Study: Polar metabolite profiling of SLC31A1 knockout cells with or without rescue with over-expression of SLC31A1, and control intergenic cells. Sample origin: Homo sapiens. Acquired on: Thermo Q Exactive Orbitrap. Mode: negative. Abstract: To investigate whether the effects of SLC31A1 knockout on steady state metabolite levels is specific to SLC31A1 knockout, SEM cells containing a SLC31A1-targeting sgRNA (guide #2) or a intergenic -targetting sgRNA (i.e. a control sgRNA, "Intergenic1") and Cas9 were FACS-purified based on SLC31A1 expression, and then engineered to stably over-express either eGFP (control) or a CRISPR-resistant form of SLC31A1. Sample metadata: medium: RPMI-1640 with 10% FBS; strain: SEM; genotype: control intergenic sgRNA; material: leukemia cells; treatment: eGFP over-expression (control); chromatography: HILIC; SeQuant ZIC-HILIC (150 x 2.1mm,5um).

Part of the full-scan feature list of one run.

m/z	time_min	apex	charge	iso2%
363.012	6.08	3.2e5	-	-
464.004	6.08	1.2e6	1	-
80.778	6.08	7.5e5	-	-
198.041	6.08	4.9e5	-	-
561.987	6.08	4.0e5	-	-
181.025	6.08	3.1e5	-	-
80.780	6.11	9.9e5	-	-
440.971	6.11	3.8e5	-	-
155.046	6.11	3.0e5	-	-
167.994	6.11	2.9e5	-	-
275.033	6.11	2.6e5	-	-
593.977	6.14	2.7e6	1	-
154.014	6.14	6.9e5	-	-
101.024	6.14	4.6e5	-	-
333.018	6.14	3.8e5	-	-
151.994	6.14	3.4e5	-	-
256.236	6.14	3.2e5	-	-
170.999	6.14	3.1e5	-	-
83.025	6.14	3.1e5	-	-
185.986	6.16	4.2e5	-	-
260.981	6.19	8.3e5	-	-
394.754	6.19	6.2e5	-	-
115.021	6.19	5.1e5	-	-
394.915	6.19	4.6e5	-	-
124.994	6.19	3.4e5	-	-
146.046	6.19	3.2e5	-	-
84.443	6.19	2.8e5	-	-
154.984	6.19	2.7e5	-	-
730.995	6.19	2.6e5	-	-
183.013	6.22	6.1e5	-	-
199.990	6.22	3.7e5	-	-
194.011	6.22	3.0e5	-	-
322.980	6.23	6.5e5	-	-
154.996	6.24	6.1e5	-	-
289.029	6.24	5.2e5	-	-
292.965	6.24	3.9e5	-	-
84.444	6.24	3.4e5	-	-
583.014	6.26	6.7e5	-	-
417.950	6.26	5.3e5	-	-
395.994	6.26	5.0e5	-	-
394.761	6.26	4.1e5	-	-
395.052	6.26	3.3e5	-	-
306.971	6.26	3.1e5	-	-
395.023	6.26	2.9e5	-	-
231.982	6.26	2.9e5	-	-
456.939	6.26	2.7e5	-	-
129.019	6.27	4.4e5	-	-
177.040	6.27	4.0e5	-	-
458.982	6.27	3.1e5	-	-
144.030	6.27	3.0e5	-	-
164.072	6.29	3.8e5	-	-
434.127	6.29	3.4e5	-	-
157.123	6.29	3.2e5	-	-
157.062	6.32	8.7e5	-	-
230.990	6.32	5.4e5	-	-
134.047	6.32	4.8e5	-	-
287.923	6.32	3.6e5	-	-
394.908	6.32	3.3e5	-	-
139.015	6.32	3.3e5	-	-
394.885	6.32	2.7e5	-	-
203.082	6.35	2.7e6	1	-
171.987	6.35	3.8e5	-	-
145.014	6.35	2.8e5	-	-
148.044	6.37	1.6e6	-	-
98.743	6.37	1.0e6	-	-
261.042	6.37	4.4e5	-	-
211.018	6.37	4.3e5	-	-
122.007	6.37	4.1e5	-	-
140.982	6.37	3.7e5	-	-
394.900	6.37	3.1e5	-	-
227.005	6.37	2.6e5	-	-
154.996	6.37	2.6e5	-	-
154.057	6.40	1.8e6	-	-
428.932	6.40	6.4e5	-	-
301.020	6.40	4.7e5	-	-
568.982	6.40	3.3e5	-	-
174.099	6.40	2.6e5	-	-
153.991	6.43	3.9e5	-	-
167.994	6.43	3.6e5	-	-
627.945	6.45	6.2e5	-	-
583.014	6.45	4.0e5	-	-
112.015	6.45	3.1e5	-	-
181.025	6.51	2.8e5	-	-
198.954	6.51	2.7e5	-	-
394.986	6.53	1.8e6	-	-
186.045	6.53	1.3e6	-	-
72.993	6.53	1.2e6	-	-
495.976	6.53	4.8e5	-	-
87.996	6.53	3.9e5	-	-
261.042	6.53	3.9e5	-	-
309.915	6.53	3.3e5	-	-
109.041	6.53	2.9e5	-	-
395.022	6.53	2.6e5	-	-
122.025	6.56	7.0e5	-	-
99.006	6.56	4.5e5	-	-
395.015	6.59	3.2e5	-	-
153.030	6.59	2.9e5	-	-
75.009	6.61	7.6e5	-	-
139.051	6.61	6.4e5	-	-
459.906	6.61	5.8e5	-	-
395.946	6.63	2.6e5	-	-
87.009	6.64	4.2e5	-	-
395.055	6.64	2.7e5	-	-
394.883	6.64	2.6e5	-	-
155.010	6.67	3.8e5	-	-
222.982	6.67	2.7e5	-	-
458.902	6.72	3.1e6	-	-
461.904	6.72	3.2e5	-	-
123.902	6.75	3.5e5	-	-
460.900	6.77	1.6e6	-	-
141.017	6.77	7.5e5	-	-
295.885	6.77	6.5e5	-	-
299.966	6.79	2.8e5	-	-
498.951	6.83	4.1e5	-	-
179.056	6.83	2.9e5	-	-
87.885	6.85	3.1e6	-	-
395.000	6.85	2.2e6	-	-
98.743	6.85	1.7e6	-	-
87.883	6.85	1.6e6	-	-
394.923	6.85	1.2e6	-	-
275.979	6.85	1.2e6	-	-
398.968	6.85	1.1e6	-	-
834.901	6.85	1.1e6	-	-
395.175	6.85	1.0e6	-	-
273.976	6.85	9.9e5	-	-
269.039	6.85	9.5e5	-	-
276.016	6.85	8.5e5	-	-
394.915	6.85	7.9e5	-	-
245.015	6.85	7.3e5	-	-
151.981	6.85	7.3e5	-	-
261.996	6.85	7.2e5	-	-
261.980	6.85	6.5e5	-	-
262.988	6.85	6.5e5	-	-
343.966	6.85	6.5e5	-	-
303.974	6.85	6.3e5	-	-
417.950	6.85	6.0e5	-	-
316.040	6.85	5.3e5	-	-
228.012	6.85	4.1e5	-	-
599.951	6.85	3.9e5	1	-
432.920	6.85	3.6e5	-	-
321.985	6.85	3.6e5	-	-
307.004	6.85	3.6e5	-	-
88.107	6.85	3.5e5	-	-
277.990	6.85	3.4e5	-	-
156.996	6.85	2.8e5	-	-
152.985	6.85	2.7e5	-	-
306.962	6.85	2.6e5	-	-
201.025	6.88	1.1e6	-	-
122.025	6.88	6.7e5	-	-
121.029	6.88	3.0e5	-	-
394.986	6.91	1.1e6	-	-
279.060	6.91	3.3e5	-	-
434.128	6.93	2.0e6	1	-
120.999	6.93	3.3e6	-	-
163.025	6.93	2.4e6	-	-
87.009	6.93	1.9e6	-	-
100.004	6.93	1.1e6	-	-
373.017	6.93	7.6e5	-	-
134.048	6.93	5.7e5	-	-
335.043	6.93	5.1e5	-	-
466.001	6.93	4.9e5	-	-
442.968	6.93	4.4e5	-	-
237.091	6.93	3.8e5	-	-
728.991	6.93	3.7e5	-	-
266.998	6.93	3.5e5	-	-
270.102	6.93	3.0e5	-	-
388.968	6.93	2.8e5	-	-
651.091	6.93	2.6e5	-	-
291.008	6.95	1.2e6	-	-
546.942	6.95	2.8e5	-	-
752.971	6.96	2.9e6	1	-
760.963	6.96	2.7e6	1	29
782.945	6.96	2.4e6	1	-
173.009	6.96	2.1e6	-	-
378.988	6.96	2.0e6	1	-
774.959	6.96	2.0e6	-	-
389.012	6.96	1.6e6	-	-
117.019	6.96	1.6e6	-	-
133.014	6.96	1.5e6	-	-
744.986	6.96	1.5e6	-	-
318.064	6.96	1.3e6	-	-
91.249	6.96	1.1e6	-	-
122.007	6.96	1.0e6	-	-
201.040	6.96	9.0e5	-	-
129.032	6.96	8.4e5	-	-
229.958	6.96	8.3e5	-	-
319.047	6.96	8.3e5	-	-
468.964	6.96	8.0e5	-	-
99.008	6.96	7.5e5	-	-
150.017	6.96	7.2e5	-	-
153.030	6.96	6.9e5	-	-
537.009	6.96	6.6e5	-	-
261.042	6.96	6.4e5	-	-
559.034	6.96	5.7e5	-	-
98.025	6.96	5.6e5	-	-
235.046	6.96	5.2e5	-	-
395.062	6.96	4.8e5	-	-
234.062	6.96	4.8e5	-	-
342.983	6.96	4.5e5	-	-
229.035	6.96	4.4e5	-	-
569.976	6.96	4.2e5	-	-
259.046	6.96	4.0e5	-	-
156.001	6.96	4.0e5	-	-
111.020	6.96	4.0e5	-	-
111.009	6.96	4.0e5	-	-
328.013	6.96	3.1e5	-	-
263.041	6.96	2.8e5	-	-
386.973	6.98	2.5e6	1	-
595.976	6.98	2.5e6	1	18
368.981	6.98	9.9e5	-	-
567.020	6.98	8.6e5	-	-
349.059	6.98	7.2e5	-	-
348.074	6.98	7.2e5	-	-
309.046	6.98	5.8e5	-	-
275.041	6.98	5.1e5	-	-
239.059	6.98	2.8e5	-	-
89.024	6.99	3.2e6	-	-
241.020	6.99	3.1e6	-	-
365.010	6.99	2.4e6	-	-
167.004	6.99	2.1e6	-	-
150.002	6.99	2.0e6	-	-
197.030	6.99	1.6e6	-	-
116.035	6.99	1.5e6	-	-
364.960	6.99	1.4e6	-	-
291.053	6.99	1.3e6	-	-
140.986	6.99	1.1e6	-	-
292.011	6.99	1.1e6	-	-
123.015	6.99	9.0e5	-	-
125.035	6.99	8.1e5	-	-
130.014	6.99	7.8e5	-	-
359.002	6.99	6.8e5	-	-
74.025	6.99	6.7e5	-	-
274.481	6.99	6.6e5	-	-
324.018	6.99	6.4e5	-	-
536.959	6.99	6.2e5	-	-
364.800	6.99	5.8e5	-	-
365.028	6.99	5.7e5	-	-
139.015	6.99	5.6e5	-	-
155.010	6.99	5.6e5	-	-
365.052	6.99	5.5e5	-	-
255.995	6.99	4.9e5	-	-
183.041	6.99	4.6e5	-	-
248.021	6.99	4.6e5	-	-
144.030	6.99	4.3e5	-	-
557.018	6.99	4.2e5	-	-
114.020	6.99	4.0e5	-	-
364.911	6.99	3.8e5	-	-
402.946	6.99	3.6e5	-	-
337.058	6.99	3.5e5	-	-
95.025	6.99	3.5e5	-	-
152.035	6.99	3.3e5	-	-
297.009	6.99	3.3e5	-	-
291.036	6.99	3.2e5	-	-
207.051	6.99	3.2e5	-	-
122.002	6.99	3.0e5	-	-
394.750	6.99	3.0e5	-	-
198.986	6.99	2.8e5	-	-
199.990	6.99	2.7e5	-	-
229.986	7.01	3.3e6	1	-
139.999	7.01	2.5e6	-	-
162.041	7.01	1.3e6	-	-
119.035	7.01	9.5e5	-	-
124.991	7.01	9.4e5	-	-
381.970	7.01	8.3e5	-	-
217.035	7.01	8.2e5	-	-
101.024	7.01	7.9e5	-	-
215.019	7.01	7.4e5	-	-
520.963	7.01	7.2e5	-	-
187.025	7.01	4.6e5	-	-
261.980	7.01	4.4e5	-	-
123.020	7.01	4.3e5	-	-
171.030	7.01	3.4e5	-	-
154.995	7.01	3.2e5	-	-
189.040	7.01	2.8e5	-	-
586.992	7.03	4.3e5	-	-
377.073	7.04	4.9e5	-	-
296.475	7.04	4.4e5	-	-
630.982	7.04	4.2e5	-	-
142.014	7.04	4.1e5	-	-
233.030	7.04	3.6e5	-	-
156.030	7.04	3.6e5	-	-
230.048	7.04	3.5e5	-	-
277.056	7.04	3.3e5	-	-
527.007	7.06	1.7e6	1	8
460.960	7.06	4.4e5	-	-
534.993	7.06	4.0e5	1	-
199.037	7.07	1.6e6	-	-
288.917	7.07	1.3e6	-	-
122.025	7.07	7.3e5	-	-
304.048	7.07	5.3e5	-	-
247.026	7.07	4.8e5	-	-
181.025	7.07	3.2e5	-	-
172.025	7.07	2.8e5	-	-
353.036	7.07	2.6e5	-	-
173.026	7.07	2.6e5	-	-
243.023	7.07	2.6e5	-	-
277.037	7.09	1.4e6	1	-
342.960	7.09	5.3e5	-	-
251.997	7.09	5.1e5	-	-
276.041	7.09	3.5e5	-	-
553.986	7.09	2.8e5	-	-
554.983	7.11	1.0e6	1	-
244.014	7.12	3.6e6	-	-
333.027	7.12	6.5e5	-	-
391.994	7.12	5.4e5	-	-
161.002	7.12	4.2e5	-	-
94.030	7.12	3.9e5	-	-
115.003	7.12	3.8e5	-	-
80.012	7.12	3.2e5	-	-
180.034	7.12	2.8e5	-	-
154.996	7.12	2.7e5	-	-
355.052	7.12	2.6e5	-	-
660.956	7.14	9.4e5	1	-
71.014	7.14	3.4e6	-	-
363.038	7.14	2.6e6	1	-
105.019	7.14	2.5e6	-	-
72.993	7.14	1.5e6	-	-
259.026	7.14	1.2e6	1	-
394.986	7.14	1.1e6	-	-
270.006	7.14	6.2e5	-	-
345.008	7.14	5.7e5	-	-
321.018	7.14	4.8e5	-	-
157.123	7.14	3.9e5	-	-
211.018	7.14	2.8e5	-	-
388.824	7.14	2.6e5	-	-
442.959	7.16	5.2e5	1	-
174.040	7.17	1.5e6	-	-
215.837	7.17	1.3e6	-	-
362.042	7.17	7.0e5	-	-
426.999	7.17	7.0e5	-	-
217.836	7.17	6.8e5	-	-
330.027	7.17	2.9e5	-	-
318.737	7.17	2.9e5	-	-
221.006	7.17	2.7e5	-	-
152.035	7.17	2.7e5	-	-
387.821	7.19	3.1e6	-	-
362.054	7.19	3.6e5	-	-
114.056	7.20	3.4e6	-	-
389.819	7.20	1.6e6	1	-
151.026	7.20	9.9e5	-	-
522.877	7.20	7.8e5	1	-
316.739	7.20	7.0e5	-	-
273.976	7.20	5.8e5	-	-
303.974	7.20	5.8e5	-	-
275.979	7.20	5.5e5	-	-
258.030	7.20	4.2e5	-	-
196.979	7.20	3.4e5	-	-
154.947	7.20	3.0e5	-	-
200.017	7.20	3.0e5	-	-
277.995	7.20	2.9e5	-	-
121.082	7.20	2.7e5	-	-
179.056	7.20	2.6e5	-	-
317.032	7.20	2.6e5	-	-
305.032	7.22	3.5e6	1	4
192.051	7.22	1.5e6	-	-
304.036	7.22	9.2e5	-	-
216.992	7.22	3.4e5	-	-
198.954	7.22	2.9e5	-	-
360.971	7.24	8.9e5	-	-
361.022	7.24	5.5e5	-	-
327.959	7.24	3.7e5	-	-
76.970	7.25	2.0e6	-	-
135.030	7.25	5.3e5	-	-
151.994	7.25	3.3e5	-	-
84.009	7.25	2.8e5	-	-
359.974	7.28	2.9e5	-	-
86.025	7.28	2.6e5	-	-
173.009	7.28	2.5e5	-	-
333.057	7.30	5.4e5	1	12
191.020	7.30	2.2e6	-	-
204.051	7.30	1.8e6	-	-
129.019	7.30	1.7e6	-	-
372.971	7.30	4.0e5	-	-
185.986	7.30	3.4e5	-	-
341.043	7.30	3.0e5	-	-
294.993	7.32	5.6e5	-	-
233.030	7.33	3.0e6	1	-
245.039	7.33	1.6e6	-	-
335.025	7.33	3.5e5	-	-
355.000	7.33	2.8e5	-	-
331.011	7.35	3.6e6	-	-
330.015	7.35	7.3e5	-	-
87.885	7.36	3.6e6	-	-
261.980	7.36	3.2e6	-	-
321.985	7.36	2.8e6	-	-
416.947	7.36	2.5e6	-	-
277.995	7.36	2.4e6	-	-
87.883	7.36	2.3e6	-	-
98.743	7.36	2.3e6	-	-
228.012	7.36	2.0e6	-	-
395.175	7.36	1.7e6	-	-
398.956	7.36	1.3e6	-	-
242.982	7.36	1.3e6	-	-
301.011	7.36	1.2e6	-	-
227.004	7.36	1.2e6	-	-
274.000	7.36	1.1e6	-	-
758.965	7.36	1.0e6	-	-
230.981	7.36	8.8e5	-	-
343.966	7.36	8.6e5	-	-
345.002	7.36	8.4e5	-	-
